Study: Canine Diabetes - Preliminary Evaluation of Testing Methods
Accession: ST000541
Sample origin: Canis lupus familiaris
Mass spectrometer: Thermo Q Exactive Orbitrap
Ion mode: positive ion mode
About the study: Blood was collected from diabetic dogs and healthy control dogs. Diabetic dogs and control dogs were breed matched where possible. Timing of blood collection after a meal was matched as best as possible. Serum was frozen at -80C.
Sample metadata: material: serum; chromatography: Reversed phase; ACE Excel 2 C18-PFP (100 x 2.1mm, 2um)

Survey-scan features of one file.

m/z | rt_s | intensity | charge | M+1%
322.9623 | 43 | 6.8e5 | - | -
499.0323 | 43 | 5.3e5 | - | -
501.0304 | 43 | 4.1e5 | - | -
364.9153 | 43 | 4.0e5 | - | -
250.9960 | 43 | 3.9e5 | - | -
308.9532 | 43 | 3.7e5 | - | -
259.0274 | 43 | 2.8e5 | - | -
316.9845 | 43 | 2.2e5 | - | -
371.1025 | 43 | 2.1e5 | - | -
244.0785 | 43 | 1.3e6 | - | -
350.0486 | 43 | 9.9e5 | - | -
306.9567 | 43 | 9.5e5 | - | -
285.9015 | 43 | 7.8e5 | - | -
408.0063 | 43 | 6.8e5 | - | -
124.8971 | 43 | 6.5e5 | - | -
174.1229 | 43 | 5.8e5 | - | -
287.8999 | 43 | 5.6e5 | - | -
226.1157 | 43 | 3.4e5 | - | -
163.9779 | 43 | 2.2e5 | - | -
205.0673 | 43 | 1.2e6 | - | -
271.0787 | 43 | 5.7e5 | - | -
150.0754 | 43 | 5.5e5 | - | -
203.3544 | 43 | 5.5e5 | - | -
256.1026 | 43 | 5.4e5 | - | -
215.0696 | 43 | 3.8e5 | - | -
149.9993 | 43 | 3.5e5 | - | -
262.0884 | 43 | 3.4e5 | - | -
202.7552 | 43 | 2.8e5 | - | -
221.0635 | 43 | 6.1e5 | - | -
128.0176 | 43 | 5.3e5 | - | -
129.0908 | 43 | 3.7e5 | - | -
224.1125 | 43 | 1.4e6 | - | -
265.0683 | 43 | 6.3e5 | - | -
113.0597 | 43 | 3.4e5 | - | -
134.0449 | 43 | 3.3e5 | - | -
206.1235 | 43 | 3.1e5 | - | -
73.0283 | 43 | 2.8e5 | - | -
171.0889 | 43 | 1.1e6 | - | -
289.0910 | 43 | 9.5e5 | - | -
365.1047 | 43 | 8.3e5 | - | -
349.1208 | 43 | 5.7e5 | - | -
167.0215 | 43 | 3.2e5 | - | -
328.0671 | 43 | 3.1e5 | - | -
114.5622 | 44 | 9.5e5 | - | -
115.0388 | 44 | 8.7e5 | - | -
202.7464 | 44 | 5.2e5 | - | -
381.0994 | 44 | 3.3e5 | - | -
300.1285 | 44 | 3.0e5 | - | -
413.0838 | 44 | 2.8e5 | - | -
83.0492 | 44 | 2.6e5 | - | -
232.1397 | 44 | 2.5e5 | - | -
315.1267 | 44 | 1.0e6 | - | -
247.0595 | 44 | 7.4e5 | - | -
168.0650 | 44 | 7.0e5 | - | -
186.0762 | 44 | 6.1e5 | - | -
129.0545 | 44 | 5.8e5 | - | -
222.0968 | 44 | 5.2e5 | - | -
91.0389 | 44 | 4.7e5 | - | -
133.0495 | 44 | 4.1e5 | - | -
210.0866 | 44 | 3.9e5 | - | -
183.0857 | 44 | 3.1e5 | - | -
176.0915 | 44 | 2.4e5 | - | -
204.0858 | 44 | 1.4e6 | - | -
298.0612 | 44 | 6.2e5 | - | -
360.1488 | 44 | 5.2e5 | - | -
81.0335 | 44 | 4.8e5 | - | -
380.1070 | 44 | 4.7e5 | - | -
131.0471 | 44 | 2.3e5 | - | -
169.2866 | 44 | 2.3e5 | - | -
343.1226 | 44 | 8.4e5 | - | -
86.0599 | 44 | 5.5e5 | - | -
87.0440 | 44 | 5.5e5 | - | -
357.1064 | 44 | 5.0e5 | - | -
409.1116 | 44 | 3.2e5 | - | -
184.0723 | 44 | 2.1e5 | - | -
174.0188 | 44 | 1.0e6 | - | -
274.0894 | 44 | 5.5e5 | - | -
247.0415 | 44 | 5.3e5 | - | -
229.0491 | 44 | 4.2e5 | - | -
263.0725 | 44 | 4.2e5 | - | -
337.1713 | 44 | 3.2e5 | - | -
179.0545 | 44 | 2.4e5 | - | -
88.0393 | 44 | 2.1e5 | - | -
142.0475 | 45 | 8.5e5 | - | -
385.1443 | 45 | 4.0e5 | - | -
407.0745 | 45 | 3.8e5 | - | -
266.1101 | 45 | 8.6e5 | - | -
273.0780 | 45 | 3.9e5 | - | -
259.5722 | 45 | 3.2e5 | - | -
403.1547 | 45 | 2.4e5 | - | -
233.0621 | 45 | 1.8e5 | - | -
104.1067 | 45 | 1.8e5 | - | -
263.0844 | 45 | 1.4e6 | 1 | 13
252.1072 | 45 | 1.3e6 | 1 | 11
234.0970 | 45 | 5.1e5 | - | -
468.1404 | 45 | 3.0e5 | - | -
129.0657 | 45 | 2.9e5 | - | -
445.0850 | 45 | 2.7e5 | - | -
296.0655 | 45 | 4.0e5 | - | -
332.1442 | 45 | 1.9e5 | - | -
165.0689 | 45 | 1.9e5 | - | -
83.0215 | 45 | 1.0e6 | - | -
159.1126 | 45 | 3.9e5 | - | -
376.0833 | 45 | 3.0e5 | - | -
330.9983 | 45 | 2.5e5 | - | -
78.0662 | 45 | 2.3e5 | - | -
451.0285 | 45 | 2.2e5 | - | -
334.1040 | 45 | 2.0e5 | - | -
170.0419 | 46 | 8.8e5 | - | -
205.1542 | 46 | 6.1e5 | - | -
161.0919 | 46 | 5.9e5 | - | -
164.0915 | 46 | 5.9e5 | - | -
190.1309 | 46 | 4.8e5 | - | -
263.1109 | 46 | 3.4e5 | - | -
183.0738 | 46 | 1.9e5 | - | -
95.0600 | 46 | 1.9e5 | - | -
368.0971 | 46 | 1.9e5 | - | -
282.5659 | 46 | 1.7e5 | - | -
154.1337 | 46 | 7.9e5 | - | -
210.9674 | 46 | 5.0e5 | - | -
302.1338 | 46 | 4.3e5 | - | -
325.0545 | 46 | 3.2e5 | - | -
186.1236 | 46 | 2.7e5 | - | -
70.0647 | 46 | 2.2e5 | - | -
124.0365 | 46 | 1.8e5 | - | -
178.1071 | 46 | 6.4e5 | - | -
74.0233 | 46 | 6.0e5 | - | -
240.1312 | 46 | 3.3e5 | - | -
133.0968 | 46 | 2.4e5 | - | -
353.0802 | 46 | 1.3e6 | 1 | 13
331.0969 | 46 | 7.7e5 | 1 | 16
220.1053 | 46 | 7.6e5 | 1 | 12
252.1335 | 46 | 5.3e5 | - | -
102.0660 | 46 | 3.7e5 | - | -
80.9478 | 46 | 2.9e5 | - | -
75.0263 | 46 | 2.6e5 | - | -
375.0605 | 46 | 1.9e5 | - | -
363.1299 | 46 | 6.6e5 | - | -
373.1795 | 46 | 6.0e5 | - | -
261.0105 | 46 | 4.2e5 | - | -
341.1478 | 46 | 3.8e5 | - | -
201.9831 | 46 | 2.3e5 | - | -
156.0418 | 46 | 1.4e6 | - | -
305.1132 | 46 | 1.3e6 | - | -
235.1397 | 46 | 1.3e6 | - | -
173.0553 | 46 | 1.2e6 | 1 | 8
164.1280 | 46 | 9.8e5 | - | -
315.1628 | 46 | 9.4e5 | - | -
305.2174 | 46 | 7.7e5 | - | -
113.0709 | 46 | 6.1e5 | - | -
191.0658 | 46 | 3.2e5 | - | -
70.0650 | 46 | 2.8e5 | - | -
180.0434 | 46 | 2.7e5 | - | -
315.2017 | 46 | 2.4e5 | - | -
177.1341 | 46 | 2.3e5 | - | -
292.2220 | 46 | 2.0e5 | - | -
205.0240 | 46 | 1.9e5 | - | -
210.0165 | 47 | 9.9e5 | - | -
220.0663 | 47 | 7.8e5 | - | -
351.1973 | 47 | 4.0e5 | - | -
217.1291 | 47 | 3.0e5 | - | -
384.0621 | 47 | 2.5e5 | - | -
265.0222 | 47 | 5.1e5 | - | -
281.2059 | 47 | 3.7e5 | - | -
102.0913 | 47 | 2.4e5 | - | -
379.0949 | 47 | 2.0e5 | - | -
177.0994 | 47 | 4.9e5 | - | -
273.1201 | 47 | 3.3e5 | - | -
255.1069 | 47 | 2.1e5 | - | -
75.0440 | 47 | 5.8e5 | - | -
156.0358 | 47 | 5.2e5 | - | -
262.1391 | 47 | 4.5e5 | - | -
200.0436 | 47 | 3.3e5 | - | -
115.0363 | 47 | 1.1e6 | - | -
119.0337 | 47 | 5.6e5 | - | -
177.0067 | 47 | 5.2e5 | - | -
144.9919 | 47 | 3.5e5 | - | -
122.0319 | 47 | 2.0e5 | - | -
95.5228 | 48 | 2.7e5 | - | -
360.1488 | 48 | 2.6e5 | - | -
148.0962 | 48 | 1.0e6 | - | -
203.0147 | 48 | 8.8e5 | - | -
208.0813 | 48 | 5.4e5 | - | -
115.0754 | 48 | 4.8e5 | - | -
238.9907 | 48 | 3.6e5 | - | -
219.0830 | 48 | 3.2e5 | - | -
230.0627 | 48 | 2.8e5 | - | -
279.0653 | 48 | 2.6e5 | - | -
99.0185 | 48 | 2.4e5 | - | -
224.0477 | 48 | 2.1e5 | - | -
145.0261 | 48 | 4.8e5 | - | -
88.0757 | 48 | 4.2e5 | - | -
177.1591 | 48 | 2.4e5 | - | -
204.0972 | 48 | 2.3e5 | - | -
192.9791 | 48 | 2.2e5 | - | -
168.0430 | 48 | 2.2e5 | - | -
131.0563 | 48 | 9.1e5 | - | -
203.1385 | 48 | 3.5e5 | - | -
138.0240 | 48 | 3.5e5 | - | -
248.9466 | 48 | 2.9e5 | - | -
355.0408 | 48 | 2.4e5 | - | -
352.2431 | 48 | 9.1e5 | - | -
160.0478 | 48 | 6.2e5 | - | -
268.0559 | 48 | 5.9e5 | - | -
317.0949 | 48 | 4.3e5 | - | -
100.0288 | 48 | 4.0e5 | - | -
73.0396 | 48 | 3.4e5 | - | -
88.5207 | 48 | 2.7e5 | - | -
401.0470 | 48 | 2.6e5 | - | -
371.0122 | 48 | 2.3e5 | - | -
160.9642 | 48 | 2.2e5 | - | -
157.1219 | 48 | 2.1e5 | - | -
178.0243 | 49 | 1.2e6 | - | -
113.0319 | 49 | 9.2e5 | - | -
243.0032 | 49 | 8.6e5 | - | -
113.0598 | 49 | 4.4e5 | - | -
149.0340 | 49 | 4.2e5 | - | -
136.5075 | 49 | 3.6e5 | - | -
187.0294 | 49 | 3.4e5 | - | -
105.0674 | 49 | 3.1e5 | - | -
310.1125 | 49 | 3.0e5 | - | -
88.0506 | 49 | 2.0e5 | - | -
189.0337 | 49 | 1.0e6 | 2 | 12
257.0458 | 49 | 6.2e5 | - | -
160.0964 | 49 | 4.0e5 | - | -
119.5157 | 49 | 4.0e5 | - | -
218.1493 | 49 | 3.0e5 | - | -
231.0832 | 49 | 2.6e5 | - | -
144.0240 | 49 | 2.3e5 | - | -
284.1336 | 49 | 2.1e5 | - | -
377.0602 | 49 | 2.1e5 | - | -
258.9754 | 49 | 1.8e5 | - | -
202.0384 | 49 | 1.8e5 | - | -
171.1488 | 49 | 1.7e5 | - | -
137.5265 | 49 | 1.3e6 | - | -
79.0178 | 49 | 1.1e6 | - | -
129.0549 | 49 | 6.5e5 | - | -
148.0424 | 49 | 4.5e5 | - | -
105.1041 | 49 | 3.9e5 | - | -
233.0627 | 49 | 3.5e5 | - | -
186.0105 | 49 | 2.5e5 | - | -
146.0811 | 49 | 6.7e5 | - | -
151.0390 | 49 | 4.6e5 | - | -
113.0234 | 49 | 3.6e5 | - | -
184.0634 | 49 | 2.3e5 | - | -
187.0574 | 49 | 5.3e5 | - | -
177.0867 | 49 | 3.6e5 | - | -
143.1066 | 49 | 2.8e5 | - | -
280.9942 | 49 | 2.2e5 | - | -
145.5764 | 49 | 2.2e5 | - | -
162.1122 | 49 | 1.8e5 | - | -
139.5308 | 50 | 1.3e6 | - | -
191.1021 | 50 | 1.2e6 | - | -
134.0445 | 50 | 6.9e5 | - | -
173.0418 | 50 | 3.5e5 | - | -
272.1347 | 50 | 3.4e5 | - | -
156.0262 | 50 | 3.3e5 | - | -
193.0704 | 50 | 2.6e5 | - | -
141.0908 | 50 | 2.3e5 | - | -
137.0682 | 50 | 2.0e5 | - | -
231.0103 | 50 | 6.9e5 | - | -
226.0549 | 50 | 6.1e5 | - | -
111.0552 | 50 | 3.9e5 | - | -
184.0434 | 50 | 3.2e5 | - | -
148.5358 | 50 | 2.1e5 | - | -
204.0293 | 50 | 5.5e5 | - | -
275.1340 | 50 | 5.5e5 | - | -
111.0440 | 50 | 3.4e5 | - | -
243.1827 | 50 | 2.9e5 | - | -
246.1801 | 50 | 6.1e5 | - | -
130.5253 | 50 | 5.6e5 | - | -
91.0274 | 50 | 3.1e5 | - | -
128.0758 | 50 | 2.1e5 | - | -
74.0712 | 50 | 6.5e5 | - | -
183.0513 | 50 | 4.5e5 | - | -
133.0494 | 50 | 3.4e5 | - | -
137.0802 | 51 | 7.0e5 | - | -
200.0227 | 51 | 6.3e5 | - | -
192.5753 | 51 | 5.0e5 | - | -
114.0550 | 51 | 4.0e5 | - | -
99.0553 | 51 | 3.8e5 | - | -
205.0814 | 51 | 5.6e5 | - | -
172.9562 | 51 | 3.4e5 | - | -
119.0696 | 51 | 3.1e5 | - | -
154.0263 | 51 | 2.9e5 | - | -
160.0341 | 51 | 8.5e5 | - | -
266.1227 | 51 | 4.6e5 | - | -
91.0275 | 51 | 4.1e5 | - | -
127.0752 | 51 | 3.3e5 | - | -
71.0727 | 51 | 2.8e5 | - | -
94.0054 | 51 | 2.2e5 | - | -
103.0500 | 51 | 4.0e5 | - | -
384.1435 | 51 | 3.6e5 | - | -
159.0621 | 51 | 3.5e5 | - | -
152.0425 | 51 | 2.8e5 | - | -
209.1281 | 51 | 2.6e5 | - | -
211.0431 | 51 | 1.4e6 | - | -
147.0651 | 51 | 8.3e5 | - | -
134.0321 | 51 | 4.9e5 | - | -
251.1104 | 51 | 3.7e5 | - | -
188.1753 | 51 | 2.1e5 | - | -
246.1439 | 52 | 7.5e5 | - | -
134.0267 | 52 | 6.9e5 | - | -
257.0732 | 52 | 6.5e5 | - | -
227.1134 | 52 | 3.5e5 | - | -
240.1083 | 52 | 2.4e5 | - | -
155.0340 | 52 | 2.2e5 | - | -
335.0936 | 52 | 2.2e5 | - | -
145.0604 | 52 | 3.2e5 | - | -
365.1046 | 52 | 3.2e5 | - | -
149.9399 | 52 | 2.7e5 | - | -
215.9951 | 52 | 2.2e5 | - | -
151.0471 | 52 | 3.7e5 | - | -
188.1024 | 52 | 2.9e5 | - | -
88.5207 | 52 | 2.9e5 | - | -
199.0628 | 52 | 2.4e5 | - | -
198.0251 | 52 | 1.9e5 | - | -
109.0282 | 52 | 1.8e5 | - | -
143.5264 | 52 | 4.0e5 | - | -
131.5332 | 52 | 2.4e5 | - | -
125.0959 | 52 | 2.2e5 | - | -
98.5119 | 52 | 3.1e5 | - | -
195.0874 | 52 | 1.9e5 | - | -
249.1550 | 52 | 8.4e5 | - | -
223.1647 | 52 | 2.2e5 | - | -
226.1180 | 52 | 1.8e5 | - | -
181.1542 | 53 | 6.6e5 | - | -
172.0711 | 53 | 5.8e5 | - | -
91.0275 | 53 | 5.2e5 | - | -
102.0914 | 53 | 2.9e5 | - | -
120.0655 | 53 | 2.6e5 | - | -
130.5895 | 53 | 5.1e5 | - | -
260.1711 | 53 | 4.9e5 | - | -
155.0446 | 53 | 2.9e5 | - | -
278.0799 | 53 | 2.4e5 | - | -
107.5867 | 53 | 1.2e6 | - | -
183.0759 | 53 | 9.1e5 | 1 | 9
138.0785 | 53 | 8.3e5 | 1 | 7
187.0708 | 53 | 3.5e5 | - | -
263.1453 | 53 | 2.2e5 | - | -
154.0583 | 53 | 6.7e5 | - | -
207.1446 | 53 | 1.8e5 | - | -
104.0340 | 53 | 3.8e5 | - | -
115.0389 | 53 | 3.5e5 | - | -
276.1183 | 54 | 1.4e6 | - | -
189.0865 | 54 | 1.2e6 | 1 | 10
133.0736 | 54 | 1.1e6 | - | -
205.1178 | 54 | 6.1e5 | 1 | 8
128.0705 | 54 | 5.4e5 | - | -
152.1409 | 54 | 3.5e5 | - | -
98.0575 | 54 | 5.9e5 | - | -
88.0392 | 54 | 3.8e5 | - | -
130.0499 | 54 | 3.8e5 | - | -
173.1280 | 54 | 2.2e5 | - | -
81.5205 | 54 | 9.0e5 | - | -
131.0813 | 54 | 3.9e5 | - | -
207.1699 | 54 | 2.7e5 | - | -
254.0722 | 54 | 2.0e5 | - | -
274.1177 | 55 | 8.9e5 | 1 | 16
231.1444 | 55 | 3.8e5 | - | -
245.1348 | 55 | 2.3e5 | - | -
90.0913 | 55 | 2.2e5 | - | -
105.1104 | 55 | 1.9e5 | - | -
130.0861 | 55 | 1.0e6 | - | -
70.0126 | 55 | 9.3e5 | - | -
128.5209 | 55 | 7.1e5 | - | -
86.0712 | 55 | 3.8e5 | - | -
160.0712 | 55 | 3.1e5 | - | -
231.1334 | 55 | 1.8e5 | - | -
139.0626 | 55 | 8.6e5 | - | -
173.0917 | 55 | 4.9e5 | - | -
100.0392 | 55 | 3.3e5 | - | -
136.5075 | 55 | 2.5e5 | - | -
142.0244 | 55 | 1.1e6 | - | -
206.0878 | 55 | 6.4e5 | - | -
213.1227 | 55 | 5.0e5 | - | -
198.0180 | 55 | 3.4e5 | - | -
152.0220 | 55 | 3.2e5 | - | -
134.5212 | 55 | 2.4e5 | - | -
203.1498 | 55 | 1.1e6 | - | -
70.0126 | 55 | 8.8e5 | - | -
211.0432 | 55 | 8.8e5 | - | -
143.0561 | 55 | 6.4e5 | - | -
137.5263 | 55 | 3.7e5 | - | -
130.0079 | 55 | 2.9e5 | - | -
277.1193 | 55 | 2.5e5 | - | -
140.0288 | 55 | 2.5e5 | - | -
139.0521 | 55 | 2.1e5 | - | -
143.5263 | 56 | 5.8e5 | - | -
184.0600 | 56 | 8.5e5 | - | -
160.0367 | 56 | 5.8e5 | - | -
299.1594 | 56 | 1.1e6 | 1 | 18
186.0870 | 56 | 4.5e5 | - | -
200.9954 | 56 | 3.3e5 | - | -
139.9630 | 56 | 3.3e5 | - | -
176.9715 | 56 | 2.7e5 | - | -
123.5941 | 56 | 2.4e5 | - | -
184.0716 | 56 | 2.0e5 | - | -
297.1524 | 56 | 1.9e5 | - | -
177.9795 | 56 | 1.9e5 | - | -
